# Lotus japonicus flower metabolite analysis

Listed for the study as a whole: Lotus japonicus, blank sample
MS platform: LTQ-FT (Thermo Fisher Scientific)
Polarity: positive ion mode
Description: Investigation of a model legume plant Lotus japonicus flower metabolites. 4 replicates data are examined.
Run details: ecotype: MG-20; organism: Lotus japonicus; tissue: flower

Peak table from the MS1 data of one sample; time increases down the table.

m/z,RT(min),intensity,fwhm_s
261.131,42.15,1.8e3,7
770.347,42.16,6.1e3,8
753.320,42.18,3.0e3,4
239.149,42.18,1.7e3,7
388.255,42.21,1.6e3,5
240.180,42.23,1.4e4,3
465.104,42.23,4.9e3,35
582.276,42.23,4.0e3,9
324.206,42.25,5.9e3,3
628.319,42.25,4.0e3,4
294.259,42.25,2.6e3,13
372.260,42.25,2.3e3,13
652.226,42.27,4.1e3,5
240.182,42.37,1.6e4,3
388.256,42.37,3.0e3,5
1269.614,42.37,2.5e3,11
324.209,42.39,5.8e3,4
322.295,42.39,1.9e3,4
667.299,42.41,1.5e4,10
401.254,42.41,1.1e4,11
503.218,42.41,3.4e3,9
436.291,42.43,1.5e4,11
295.267,42.48,1.3e4,80
886.364,42.48,4.7e3,7
324.207,42.52,1.6e3,8
280.248,42.54,1.7e3,12
229.141,42.59,1.1e4,4
285.210,42.59,2.5e3,4
392.288,42.59,2.4e3,35
322.295,42.59,1.9e3,5
225.187,42.62,9.7e3,5
388.255,42.64,2.5e3,14
1012.456,42.64,2.1e3,6
595.166,42.65,2.9e3,4
502.265,42.66,4.4e3,11
474.234,42.73,1.1e4,12
324.207,42.73,1.5e3,7
479.189,42.75,2.4e3,9
249.202,42.75,1.5e3,7
266.228,42.75,1.3e3,6
322.295,42.77,2.5e3,3
457.207,42.77,9.4e3,11
475.237,42.77,2.7e3,9
372.258,42.78,4.5e3,7
239.149,42.79,1.8e3,10
324.209,42.82,5.2e3,2
447.093,42.82,3.5e3,14
1026.473,42.82,1.6e3,4
229.142,42.86,9.5e3,3
522.292,42.86,3.6e3,5
266.229,42.86,1.7e3,4
294.259,42.89,2.5e3,18
388.254,42.93,2.3e3,8
250.209,42.94,1.1e4,8
280.248,42.94,1.4e3,12
449.109,42.96,1.1e4,12
685.835,43.00,3.1e3,7
688.243,43.00,1.5e3,5
1353.639,43.02,1.5e4,10
943.529,43.02,4.5e3,9
580.334,43.04,2.9e3,5
344.227,43.07,1.1e4,3
572.329,43.07,2.5e3,5
388.254,43.08,3.4e3,9
476.250,43.10,1.1e4,9
1012.457,43.10,4.2e3,33
325.119,43.10,2.3e3,7
714.227,43.12,3.1e3,8
804.310,43.14,2.0e3,9
294.259,43.14,2.7e3,15
324.207,43.14,1.6e3,5
392.288,43.18,2.3e3,12
1267.599,43.19,7.7e3,9
508.312,43.19,4.5e3,6
577.157,43.19,2.7e3,28
229.140,43.21,1.1e4,5
595.168,43.21,3.8e3,20
419.265,43.23,4.2e3,6
441.246,43.24,4.9e3,6
1026.472,43.24,3.9e3,23
256.176,43.26,1.3e4,3
436.291,43.26,1.8e4,9
253.221,43.26,2.6e3,6
1002.412,43.27,7.1e3,4
787.362,43.27,1.2e4,8
1002.291,43.29,1.5e4,7
307.071,43.30,5.8e3,4
955.257,43.32,5.0e3,6
487.217,43.35,8.8e3,9
942.270,43.35,1.5e4,6
977.237,43.35,5.3e3,6
482.157,43.35,3.6e3,5
1254.554,43.35,3.5e3,4
485.107,43.38,1.4e4,10
944.380,43.38,4.7e3,4
465.234,43.39,1.3e4,8
1121.579,43.39,8.2e3,9
292.066,43.39,3.8e3,5
547.077,43.39,2.6e3,7
372.260,43.39,2.6e3,6
447.223,43.41,5.0e3,6
466.237,43.42,2.8e3,4
388.255,43.42,2.5e3,11
391.285,43.44,7.6e3,417
392.287,43.47,1.3e3,5
1239.604,43.49,3.1e3,5
580.334,43.50,4.2e3,5
679.299,43.54,6.0e3,7
560.235,43.54,5.8e3,10
294.259,43.54,2.8e3,28
465.104,43.56,2.1e3,11
285.211,43.58,3.8e3,4
419.265,43.60,4.3e3,6
392.289,43.63,2.4e3,10
771.215,43.66,3.7e3,8
324.207,43.68,5.5e3,3
372.259,43.70,4.3e3,3
449.108,43.72,1.0e4,11
322.295,43.72,1.3e3,5
368.192,43.74,6.6e3,9
1239.608,43.76,3.5e3,8
1107.508,43.79,5.2e3,6
322.296,43.81,1.6e3,7
1107.563,43.87,6.4e3,16
802.295,43.87,2.1e3,8
570.241,43.88,5.4e3,9
560.236,43.88,2.4e3,8
329.238,43.95,3.1e3,3
224.186,43.97,7.5e3,33
436.291,43.97,4.7e3,5
455.096,43.99,9.8e3,12
887.204,43.99,8.4e3,9
665.284,43.99,7.9e3,10
297.574,43.99,5.5e3,11
888.208,44.02,4.5e3,6
287.055,44.03,1.3e4,4
865.223,44.03,4.8e3,8
388.255,44.03,2.8e3,12
437.145,44.04,4.7e3,8
1012.459,44.04,2.0e3,6
1237.627,44.11,5.1e3,7
253.220,44.12,7.1e3,4
680.315,44.12,5.6e3,10
594.314,44.14,4.2e3,9
388.255,44.14,2.6e3,13
787.363,44.16,3.3e3,11
596.171,44.17,5.5e3,5
804.389,44.17,6.0e3,9
1241.492,44.17,3.3e3,9
324.206,44.19,3.4e3,4
1227.474,44.23,6.7e3,10
1075.348,44.25,4.2e3,16
1244.504,44.25,3.6e3,8
507.305,44.26,1.5e4,3
507.317,44.26,1.6e4,9
525.329,44.26,2.9e3,6
547.310,44.30,9.4e3,9
1135.559,44.32,7.1e3,10
1213.457,44.34,3.4e3,7
294.259,44.34,3.0e3,59
240.180,44.35,1.8e4,4
354.192,44.37,1.8e4,7
371.218,44.37,3.7e3,10
372.260,44.37,2.3e3,6
1121.577,44.39,9.0e3,10
1094.361,44.45,2.7e3,10
256.176,44.46,1.5e4,3
1133.348,44.46,2.6e3,4
324.207,44.47,2.4e3,28
1128.396,44.48,8.2e3,29
1093.359,44.48,4.5e3,10
372.260,44.50,3.4e3,8
239.149,44.62,1.9e3,15
1130.408,44.64,1.5e3,4
644.351,44.66,5.8e3,9
627.324,44.66,4.4e3,9
285.209,44.69,5.0e3,3
594.313,44.69,4.0e3,8
600.361,44.71,3.1e3,7
577.157,44.73,7.7e3,102
579.136,44.73,2.0e3,6
945.342,44.75,5.1e3,9
981.382,44.75,4.3e3,9
595.167,44.77,8.5e3,77
253.221,44.79,3.9e3,6
980.379,44.79,8.4e3,10
388.255,44.79,1.6e3,5
578.158,44.84,5.6e3,9
596.171,44.84,3.3e3,29
1254.656,44.88,4.2e3,7
253.221,44.88,2.0e3,6
229.140,44.90,7.4e3,3
392.288,44.90,2.1e3,4
1255.660,44.92,2.8e3,7
583.334,44.94,3.6e3,6
388.255,44.94,1.4e3,12
542.355,44.95,5.3e3,8
600.360,44.95,4.7e3,9
249.202,44.99,1.2e3,4
324.208,45.01,5.7e3,3
